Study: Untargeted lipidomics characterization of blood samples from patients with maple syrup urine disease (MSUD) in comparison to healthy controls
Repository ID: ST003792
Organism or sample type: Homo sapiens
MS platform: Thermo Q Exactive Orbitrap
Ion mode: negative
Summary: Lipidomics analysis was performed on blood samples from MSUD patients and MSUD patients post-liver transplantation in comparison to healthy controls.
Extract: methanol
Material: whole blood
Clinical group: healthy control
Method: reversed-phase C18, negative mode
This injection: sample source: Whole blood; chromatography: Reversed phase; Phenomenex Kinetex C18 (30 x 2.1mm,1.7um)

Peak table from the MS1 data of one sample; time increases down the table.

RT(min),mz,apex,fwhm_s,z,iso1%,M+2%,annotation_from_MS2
2.63,493.3358,1.8e6,3,1,31,-,
2.63,510.9882,1.7e6,12,1,18,96,
2.63,514.9822,8.2e5,12,1,21,33,
2.63,508.9912,6.9e5,12,1,19,-,
2.63,530.9337,5.2e5,13,-,-,-,
2.63,475.0303,4.4e5,10,1,19,-,
2.63,802.4878,3.5e5,14,-,-,-,
2.63,610.4090,3.5e5,3,1,30,-,
2.64,546.9465,9.3e5,14,1,20,67,
2.64,477.0273,8.2e5,10,1,18,-,
2.64,450.9674,4.6e5,12,1,16,93,
2.64,542.9525,3.4e5,14,1,20,-,
2.64,484.9284,3.1e5,14,1,19,-,
2.66,848.5659,6.0e6,5,1,50,15,
2.66,842.5187,1.8e6,9,1,48,28,C44H77NO12P-
2.66,544.9495,8.0e5,14,1,20,-,
2.66,786.4929,5.9e5,14,1,50,-,
2.66,383.3167,5.1e5,5,1,27,-,
2.66,486.9255,3.7e5,14,1,20,-,
2.67,720.8970,5.1e5,3,2,60,-,
2.67,830.5191,4.2e5,9,1,49,-,
2.67,1072.8152,3.9e5,2,-,-,-,
2.67,479.3741,3.1e5,3,1,36,-,
2.68,283.2640,1.8e8,3,1,20,2,
2.68,567.5356,4.6e6,3,1,41,-,
2.68,365.2671,2.4e6,3,1,25,-,
2.68,613.5596,2.2e6,4,1,49,11,
2.68,589.5176,1.2e6,3,-,-,-,
2.68,201.9282,8.0e5,3,-,-,-,
2.68,812.5086,4.9e5,16,1,51,-,
2.68,735.2391,4.4e5,3,1,44,93,
2.68,771.1977,3.0e5,3,-,-,-,
2.68,381.2408,2.8e5,3,-,-,-,
2.70,874.5815,9.2e5,7,1,50,-,
2.70,746.4982,8.9e5,6,1,42,15,C39H73NO10P-
2.71,558.9651,6.5e5,13,1,22,-,
2.71,491.0431,5.7e5,12,1,18,77,
2.71,528.9980,5.1e5,13,1,20,33,
2.71,846.5501,4.2e5,7,1,41,-,
2.71,489.0460,3.2e5,10,1,22,-,
